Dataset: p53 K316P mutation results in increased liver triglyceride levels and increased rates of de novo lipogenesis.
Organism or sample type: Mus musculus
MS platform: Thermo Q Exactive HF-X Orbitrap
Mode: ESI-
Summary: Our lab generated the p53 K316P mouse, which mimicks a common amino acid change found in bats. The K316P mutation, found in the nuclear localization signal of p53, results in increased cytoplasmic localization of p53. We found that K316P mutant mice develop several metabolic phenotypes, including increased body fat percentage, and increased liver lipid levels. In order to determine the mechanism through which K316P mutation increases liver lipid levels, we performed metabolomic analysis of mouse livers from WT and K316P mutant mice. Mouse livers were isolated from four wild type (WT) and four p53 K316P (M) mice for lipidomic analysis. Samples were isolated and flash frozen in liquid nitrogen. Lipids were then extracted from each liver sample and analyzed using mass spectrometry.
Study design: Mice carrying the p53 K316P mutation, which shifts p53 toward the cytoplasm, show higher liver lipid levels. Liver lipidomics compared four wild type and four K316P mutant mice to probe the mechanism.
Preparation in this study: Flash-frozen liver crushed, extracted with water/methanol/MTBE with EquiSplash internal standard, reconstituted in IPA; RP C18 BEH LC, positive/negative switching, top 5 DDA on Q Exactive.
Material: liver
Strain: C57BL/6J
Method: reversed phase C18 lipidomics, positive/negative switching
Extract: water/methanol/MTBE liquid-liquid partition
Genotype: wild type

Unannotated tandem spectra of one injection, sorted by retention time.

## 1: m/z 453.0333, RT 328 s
68.032 7
68.904 7
140.183 7
143.011 21
151.182 9
213.014 54
218.951 9
218.972 17
239.013 10
298.742 9
453.035 100

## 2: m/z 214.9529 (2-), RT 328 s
53.614 17
71.416 17
84.425 17
96.959 21
112.983 16
122.893 53
125.871 35
128.994 23
134.593 20
153.128 17
166.992 62
170.360 19
175.433 17
186.880 22
186.897 66
194.987 100
195.004 33
197.118 24
218.957 48

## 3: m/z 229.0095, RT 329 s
229.009 100

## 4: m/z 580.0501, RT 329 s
61.069 8
128.144 7
204.248 7
349.722 8
365.674 8
367.036 12
580.049 100

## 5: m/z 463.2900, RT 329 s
85.061 9
96.959 100
280.791 9
314.996 8
457.167 9
463.292 45

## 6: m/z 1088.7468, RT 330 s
87.055 37
96.092 34
143.118 55
155.082 62
163.111 32
180.102 38
186.124 38
197.129 100
224.038 32
256.203 35
408.677 34
588.859 34

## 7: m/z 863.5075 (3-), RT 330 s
435.021 100

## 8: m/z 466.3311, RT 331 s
78.958 83
94.955 10
95.888 10
140.011 66
217.169 27
217.194 16
405.277 34
466.331 100

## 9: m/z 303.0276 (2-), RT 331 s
50.149 10
56.698 10
60.848 19
85.584 9
109.264 10
125.563 10
187.038 12
204.414 10
215.450 78
216.989 33
228.075 10
257.022 100
282.978 25

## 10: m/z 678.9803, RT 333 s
66.914 25
100.934 19
130.051 19
166.992 100
302.194 23
678.974 21

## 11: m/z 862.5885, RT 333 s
60.988 96
213.014 100
435.023 55
451.418 46

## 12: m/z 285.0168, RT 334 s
60.967 8
160.987 7
171.956 7
216.989 15
244.984 30
257.022 100
264.991 28

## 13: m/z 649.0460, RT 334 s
60.989 20
60.992 29
68.043 16
122.152 15
402.008 16
435.022 34
497.361 15
508.042 17
649.045 100

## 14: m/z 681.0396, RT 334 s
50.979 33
60.988 100
231.194 38
251.077 38
283.147 42
299.827 42
302.191 77
314.672 35
623.723 49
645.479 45

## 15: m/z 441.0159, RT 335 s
96.959 12
159.126 6
311.168 6
441.016 100

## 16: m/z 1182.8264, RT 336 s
155.138 17
215.104 100
215.130 35
602.225 16
645.235 17
697.188 17
961.594 18

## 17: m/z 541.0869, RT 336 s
72.951 12
81.017 9
177.120 11
213.014 89
283.040 9
497.096 100

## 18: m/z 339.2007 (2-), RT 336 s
52.168 2
60.989 4
60.992 3
94.452 2
97.688 2
183.012 12
197.948 2
238.901 2
275.036 2
278.984 5
290.988 4
318.981 5
320.308 2
339.200 100

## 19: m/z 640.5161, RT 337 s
60.987 100
82.151 47
118.547 43
134.291 41
191.449 45
337.173 45
356.755 44

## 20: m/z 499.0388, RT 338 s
60.864 19
60.868 21
63.248 17
72.232 15
162.418 16
180.280 16
214.406 18
215.306 100
215.331 24
302.234 31
453.031 75

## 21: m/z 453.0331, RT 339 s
143.011 25
213.014 59
294.732 9
302.228 13
307.935 12
453.035 100

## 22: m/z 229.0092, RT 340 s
229.009 100

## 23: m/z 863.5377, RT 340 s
60.989 45
107.992 33
213.014 100

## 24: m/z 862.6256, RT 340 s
60.987 100
213.014 87
506.487 47
537.408 63
585.690 50
611.587 49

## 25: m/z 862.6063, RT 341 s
125.978 25
213.014 51
216.070 100

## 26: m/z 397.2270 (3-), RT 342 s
96.959 13
115.815 7
131.464 8
140.217 7
216.042 18
216.068 30
356.984 12
376.990 10
397.227 100
756.732 8

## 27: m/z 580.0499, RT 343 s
59.939 7
60.992 12
76.982 7
86.069 7
127.171 8
166.002 9
174.068 8
214.869 8
214.943 24
214.980 13
215.015 8
367.038 14
538.116 8
580.050 100

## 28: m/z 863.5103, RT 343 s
76.999 31
213.014 89
217.194 100
243.814 37
302.184 41
314.160 44
359.222 38

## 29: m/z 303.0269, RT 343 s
79.956 12
216.988 32
217.182 37
225.014 12
254.988 14
257.022 100
282.982 36

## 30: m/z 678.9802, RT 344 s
60.698 18
84.590 15
114.521 14
166.992 100
217.324 66
352.331 18
474.892 17
